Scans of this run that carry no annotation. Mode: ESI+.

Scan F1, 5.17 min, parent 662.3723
mz 201.120 intens 98
mz 229.150 intens 154
mz 230.115 intens 98
mz 244.127 intens 166
mz 245.112 intens 1000
mz 246.114 intens 141
mz 296.199 intens 102
mz 298.174 intens 165
mz 342.185 intens 246
mz 397.238 intens 250
mz 398.239 intens 107
mz 427.268 intens 96
mz 455.264 intens 175
mz 472.285 intens 125
mz 496.314 intens 245
mz 497.317 intens 111
mz 583.316 intens 165
mz 602.026 intens 138

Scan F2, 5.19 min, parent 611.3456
mz 129.101 intens 98
mz 169.132 intens 97
mz 171.138 intens 117
mz 197.128 intens 299
mz 209.090 intens 153
mz 212.098 intens 175
mz 217.130 intens 156
mz 229.153 intens 124
mz 230.113 intens 100
mz 245.114 intens 1000
mz 296.194 intens 254
mz 342.181 intens 234
mz 355.154 intens 97
mz 358.218 intens 106
mz 427.273 intens 132
mz 486.257 intens 111
mz 583.325 intens 118
mz 584.326 intens 102

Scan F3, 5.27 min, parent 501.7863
mz 136.074 intens 467
mz 155.082 intens 438
mz 183.147 intens 295
mz 185.163 intens 645
mz 213.162 intens 177
mz 217.132 intens 608
mz 229.153 intens 1000
mz 230.156 intens 119
mz 233.124 intens 112
mz 245.127 intens 314
mz 246.128 intens 106
mz 261.117 intens 160
mz 268.169 intens 109
mz 286.176 intens 412
mz 287.182 intens 105
mz 383.231 intens 259
mz 399.207 intens 105
mz 409.201 intens 125

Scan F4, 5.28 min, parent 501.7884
mz 120.080 intens 243
mz 136.075 intens 620
mz 155.078 intens 453
mz 183.145 intens 237
mz 185.165 intens 670
mz 211.138 intens 167
mz 213.158 intens 288
mz 217.132 intens 862
mz 229.153 intens 1000
mz 230.157 intens 208
mz 233.127 intens 297
mz 245.128 intens 537
mz 286.178 intens 255
mz 287.184 intens 117
mz 383.232 intens 357
mz 384.234 intens 130
mz 399.197 intens 138
mz 408.185 intens 184

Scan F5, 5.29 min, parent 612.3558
mz 171.149 intens 604
mz 197.127 intens 145
mz 199.108 intens 333
mz 199.143 intens 1000
mz 217.135 intens 292
mz 227.101 intens 536
mz 229.116 intens 162
mz 245.121 intens 319
mz 298.214 intens 125
mz 314.187 intens 123
mz 342.182 intens 333
mz 344.180 intens 457
mz 345.183 intens 129
mz 427.266 intens 133
mz 428.270 intens 124
mz 455.259 intens 313
mz 583.322 intens 583
mz 584.320 intens 156

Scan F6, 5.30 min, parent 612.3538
mz 120.078 intens 200
mz 171.148 intens 883
mz 195.114 intens 218
mz 199.106 intens 569
mz 199.142 intens 1000
mz 200.143 intens 198
mz 217.134 intens 231
mz 227.103 intens 499
mz 229.115 intens 277
mz 245.124 intens 440
mz 342.181 intens 402
mz 344.180 intens 861
mz 427.270 intens 266
mz 455.267 intens 386
mz 472.292 intens 283
mz 555.331 intens 199
mz 583.322 intens 706
mz 584.336 intens 237

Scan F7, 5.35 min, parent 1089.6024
mz 201.123 intens 128
mz 229.160 intens 248
mz 245.129 intens 83
mz 261.127 intens 170
mz 300.196 intens 266
mz 376.188 intens 135
mz 383.228 intens 1000
mz 384.235 intens 166
mz 453.212 intens 116
mz 463.265 intens 178
mz 600.286 intens 152
mz 601.274 intens 142
mz 627.352 intens 859
mz 628.348 intens 245
mz 707.400 intens 184
mz 714.354 intens 119
mz 790.414 intens 160
mz 1089.605 intens 814

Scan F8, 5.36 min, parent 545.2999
mz 110.070 intens 213
mz 136.073 intens 249
mz 155.078 intens 281
mz 173.127 intens 827
mz 201.123 intens 612
mz 211.109 intens 178
mz 217.136 intens 379
mz 229.154 intens 1000
mz 233.132 intens 303
mz 235.148 intens 128
mz 245.129 intens 272
mz 246.135 intens 130
mz 286.173 intens 474
mz 300.196 intens 195
mz 383.228 intens 354
mz 384.243 intens 132
mz 399.191 intens 128
mz 453.228 intens 129

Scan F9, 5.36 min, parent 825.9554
mz 169.132 intens 105
mz 197.127 intens 103
mz 199.108 intens 177
mz 227.099 intens 388
mz 230.110 intens 308
mz 245.128 intens 126
mz 331.167 intens 108
mz 344.179 intens 1000
mz 345.184 intens 186
mz 395.268 intens 145
mz 455.263 intens 176
mz 472.289 intens 115
mz 583.322 intens 498
mz 584.320 intens 193
mz 626.351 intens 171
mz 707.402 intens 189
mz 725.415 intens 424
mz 726.427 intens 200

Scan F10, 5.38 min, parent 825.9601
mz 197.124 intens 241
mz 199.105 intens 199
mz 227.101 intens 321
mz 229.114 intens 205
mz 230.109 intens 383
mz 296.193 intens 246
mz 331.154 intens 233
mz 342.180 intens 232
mz 344.179 intens 1000
mz 345.183 intens 199
mz 395.262 intens 165
mz 455.260 intens 158
mz 583.318 intens 472
mz 584.329 intens 173
mz 608.333 intens 150
mz 707.411 intens 240
mz 725.418 intens 353
mz 726.416 intens 147

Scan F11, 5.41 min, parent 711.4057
mz 120.075 intens 111
mz 199.103 intens 410
mz 227.100 intens 442
mz 229.117 intens 204
mz 230.119 intens 112
mz 296.197 intens 131
mz 298.174 intens 222
mz 342.173 intens 128
mz 344.179 intens 1000
mz 345.181 intens 149
mz 345.706 intens 124
mz 397.246 intens 336
mz 398.243 intens 108
mz 427.271 intens 111
mz 455.262 intens 167
mz 496.316 intens 222
mz 583.318 intens 370
mz 622.031 intens 119

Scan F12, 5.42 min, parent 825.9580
mz 199.109 intens 193
mz 227.100 intens 389
mz 229.117 intens 259
mz 230.115 intens 185
mz 331.161 intens 196
mz 342.181 intens 244
mz 344.178 intens 1000
mz 395.259 intens 175
mz 430.231 intens 220
mz 454.225 intens 165
mz 455.261 intens 184
mz 472.282 intens 231
mz 583.324 intens 408
mz 584.337 intens 221
mz 626.358 intens 239
mz 707.413 intens 218
mz 725.413 intens 428
mz 727.425 intens 153

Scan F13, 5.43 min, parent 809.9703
mz 84.043 intens 58
mz 197.128 intens 88
mz 200.118 intens 68
mz 200.142 intens 114
mz 211.145 intens 110
mz 228.131 intens 91
mz 229.152 intens 64
mz 263.137 intens 637
mz 308.187 intens 110
mz 326.207 intens 77
mz 360.190 intens 1000
mz 361.191 intens 280
mz 412.901 intens 65
mz 580.802 intens 53
mz 602.027 intens 58
mz 620.342 intens 75
mz 636.348 intens 67
mz 638.348 intens 101

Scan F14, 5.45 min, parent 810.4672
mz 195.111 intens 51
mz 215.137 intens 86
mz 244.128 intens 62
mz 263.137 intens 527
mz 264.144 intens 98
mz 308.195 intens 62
mz 342.202 intens 61
mz 360.192 intens 1000
mz 361.194 intens 227
mz 362.184 intens 74
mz 455.257 intens 55
mz 459.266 intens 58
mz 516.787 intens 54
mz 537.310 intens 61
mz 620.329 intens 61
mz 622.022 intens 55
mz 638.352 intens 135
mz 639.344 intens 48

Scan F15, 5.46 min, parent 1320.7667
mz 197.127 intens 158
mz 294.180 intens 89
mz 395.268 intens 156
mz 455.258 intens 107
mz 492.297 intens 86
mz 583.318 intens 116
mz 584.341 intens 132
mz 849.537 intens 89
mz 850.535 intens 100
mz 926.517 intens 525
mz 926.579 intens 78
mz 927.508 intens 230
mz 977.589 intens 169
mz 978.598 intens 93
mz 1025.570 intens 126
mz 1026.575 intens 76
mz 1164.938 intens 76
mz 1320.754 intens 1000

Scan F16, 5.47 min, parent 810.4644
mz 126.055 intens 68
mz 166.086 intens 74
mz 197.127 intens 84
mz 200.142 intens 77
mz 212.102 intens 63
mz 229.155 intens 62
mz 244.126 intens 205
mz 263.139 intens 465
mz 264.137 intens 76
mz 308.198 intens 120
mz 344.182 intens 90
mz 360.192 intens 1000
mz 361.198 intens 202
mz 370.213 intens 63
mz 371.211 intens 65
mz 455.274 intens 67
mz 467.270 intens 63
mz 610.364 intens 67

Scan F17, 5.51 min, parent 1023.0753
mz 195.112 intens 57
mz 226.116 intens 58
mz 263.135 intens 251
mz 341.156 intens 80
mz 360.192 intens 1000
mz 361.197 intens 393
mz 453.252 intens 163
mz 459.276 intens 69
mz 636.333 intens 76
mz 653.371 intens 201
mz 654.377 intens 80
mz 655.378 intens 80
mz 707.397 intens 69
mz 792.897 intens 62
mz 883.794 intens 58
mz 933.559 intens 63
mz 934.564 intens 72
mz 941.429 intens 79

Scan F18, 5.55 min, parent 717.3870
mz 169.132 intens 315
mz 197.128 intens 115
mz 245.114 intens 1000
mz 246.114 intens 88
mz 292.130 intens 106
mz 296.194 intens 90
mz 310.137 intens 293
mz 342.181 intens 197
mz 381.212 intens 343
mz 409.208 intens 584
mz 410.209 intens 144
mz 427.271 intens 95
mz 455.266 intens 197
mz 472.292 intens 111
mz 508.277 intens 453
mz 509.276 intens 121
mz 583.323 intens 463
mz 584.324 intens 151

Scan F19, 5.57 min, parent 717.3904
mz 167.123 intens 141
mz 169.135 intens 368
mz 197.130 intens 178
mz 213.089 intens 196
mz 217.138 intens 143
mz 229.151 intens 198
mz 245.113 intens 1000
mz 246.117 intens 141
mz 310.139 intens 290
mz 326.208 intens 172
mz 342.181 intens 145
mz 381.211 intens 276
mz 409.208 intens 572
mz 410.206 intens 191
mz 455.264 intens 209
mz 480.282 intens 245
mz 508.269 intens 303
mz 583.322 intens 324

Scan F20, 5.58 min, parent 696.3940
mz 120.080 intens 124
mz 155.115 intens 116
mz 169.133 intens 113
mz 195.111 intens 114
mz 197.128 intens 95
mz 200.139 intens 606
mz 209.096 intens 104
mz 228.131 intens 170
mz 245.113 intens 1000
mz 246.119 intens 129
mz 308.192 intens 172
mz 342.182 intens 226
mz 455.264 intens 190
mz 486.280 intens 94
mz 583.327 intens 317
mz 584.324 intens 143
mz 638.339 intens 197
mz 639.351 intens 127

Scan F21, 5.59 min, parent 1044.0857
mz 245.113 intens 1000
mz 246.114 intens 95
mz 308.195 intens 55
mz 342.178 intens 77
mz 355.157 intens 45
mz 373.165 intens 93
mz 455.256 intens 69
mz 455.297 intens 44
mz 472.285 intens 64
mz 486.274 intens 44
mz 583.324 intens 210
mz 584.326 intens 114
mz 638.357 intens 60
mz 827.429 intens 311
mz 828.437 intens 184
mz 829.444 intens 73
mz 865.478 intens 49
mz 1032.609 intens 58

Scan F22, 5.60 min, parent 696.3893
mz 120.080 intens 90
mz 183.112 intens 77
mz 195.110 intens 79
mz 197.124 intens 105
mz 200.137 intens 355
mz 217.131 intens 92
mz 228.134 intens 102
mz 245.113 intens 1000
mz 246.121 intens 124
mz 308.192 intens 103
mz 342.180 intens 202
mz 427.275 intens 98
mz 455.261 intens 168
mz 456.265 intens 73
mz 555.331 intens 85
mz 583.323 intens 359
mz 584.322 intens 104
mz 638.351 intens 145

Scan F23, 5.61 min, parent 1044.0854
mz 209.094 intens 58
mz 228.133 intens 53
mz 245.114 intens 1000
mz 246.117 intens 163
mz 308.195 intens 54
mz 342.177 intens 53
mz 355.162 intens 89
mz 427.270 intens 49
mz 455.268 intens 73
mz 583.326 intens 330
mz 584.324 intens 83
mz 638.365 intens 53
mz 827.429 intens 371
mz 828.442 intens 183
mz 829.433 intens 74
mz 926.495 intens 65
mz 1032.617 intens 122
mz 1033.624 intens 73

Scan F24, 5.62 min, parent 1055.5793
mz 200.137 intens 165
mz 245.111 intens 1000
mz 246.088 intens 92
mz 246.116 intens 178
mz 342.177 intens 121
mz 373.170 intens 102
mz 583.330 intens 178
mz 584.328 intens 121
mz 827.441 intens 290
mz 828.431 intens 112
mz 829.437 intens 90
mz 849.404 intens 153
mz 932.498 intens 145
mz 941.006 intens 303
mz 941.511 intens 612
mz 942.006 intens 162
mz 942.512 intens 168
mz 1055.570 intens 173

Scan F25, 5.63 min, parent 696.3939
mz 120.080 intens 81
mz 126.059 intens 167
mz 200.140 intens 399
mz 217.135 intens 115
mz 228.138 intens 81
mz 245.113 intens 1000
mz 246.116 intens 115
mz 294.176 intens 75
mz 342.182 intens 263
mz 427.261 intens 94
mz 455.263 intens 87
mz 472.291 intens 134
mz 537.303 intens 81
mz 538.305 intens 71
mz 583.325 intens 262
mz 584.321 intens 73
mz 620.345 intens 72
mz 638.351 intens 172

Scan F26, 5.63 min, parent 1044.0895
mz 200.143 intens 47
mz 245.113 intens 1000
mz 246.117 intens 121
mz 343.184 intens 41
mz 355.158 intens 99
mz 455.261 intens 120
mz 472.287 intens 53
mz 583.322 intens 337
mz 584.324 intens 124
mz 638.357 intens 65
mz 678.919 intens 40
mz 827.428 intens 450
mz 828.435 intens 176
mz 829.412 intens 59
mz 865.490 intens 60
mz 926.498 intens 65
mz 1032.612 intens 65
mz 1033.610 intens 50

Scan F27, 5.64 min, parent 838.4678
mz 197.130 intens 68
mz 245.111 intens 1000
mz 246.117 intens 103
mz 314.183 intens 70
mz 340.162 intens 146
mz 342.181 intens 87
mz 356.161 intens 74
mz 425.248 intens 62
mz 427.271 intens 70
mz 453.242 intens 185
mz 455.263 intens 138
mz 583.321 intens 276
mz 584.329 intens 136
mz 635.354 intens 96
mz 653.355 intens 219
mz 821.414 intens 173
mz 827.429 intens 147
mz 828.424 intens 76

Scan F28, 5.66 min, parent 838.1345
mz 197.125 intens 72
mz 226.117 intens 124
mz 245.113 intens 1000
mz 246.116 intens 126
mz 340.158 intens 178
mz 342.179 intens 118
mz 425.246 intens 117
mz 427.269 intens 70
mz 453.241 intens 150
mz 455.260 intens 159
mz 472.296 intens 70
mz 583.322 intens 287
mz 584.331 intens 100
mz 635.356 intens 74
mz 638.357 intens 93
mz 653.354 intens 145
mz 827.426 intens 90
mz 828.426 intens 79

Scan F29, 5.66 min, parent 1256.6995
mz 245.113 intens 657
mz 246.117 intens 129
mz 340.167 intens 158
mz 355.158 intens 105
mz 373.169 intens 152
mz 453.242 intens 139
mz 583.323 intens 421
mz 584.321 intens 198
mz 625.362 intens 101
mz 635.344 intens 139
mz 636.346 intens 89
mz 653.360 intens 352
mz 654.376 intens 143
mz 827.423 intens 1000
mz 828.431 intens 466
mz 829.439 intens 127
mz 926.481 intens 98
mz 1032.627 intens 122

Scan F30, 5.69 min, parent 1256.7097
mz 245.111 intens 803
mz 246.115 intens 128
mz 340.158 intens 92
mz 355.160 intens 87
mz 373.168 intens 96
mz 455.258 intens 143
mz 472.290 intens 102
mz 583.327 intens 566
mz 584.333 intens 173
mz 636.347 intens 124
mz 653.361 intens 342
mz 654.369 intens 150
mz 827.432 intens 1000
mz 828.434 intens 491
mz 829.425 intens 121
mz 926.506 intens 92
mz 1032.623 intens 141
mz 1033.607 intens 102

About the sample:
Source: Staphylococcus aureus
Acquired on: impact
Sample: method: positive polarity, MS2; medium: RPMI + 10% LB; strain: D592; time: 1.50 h
Data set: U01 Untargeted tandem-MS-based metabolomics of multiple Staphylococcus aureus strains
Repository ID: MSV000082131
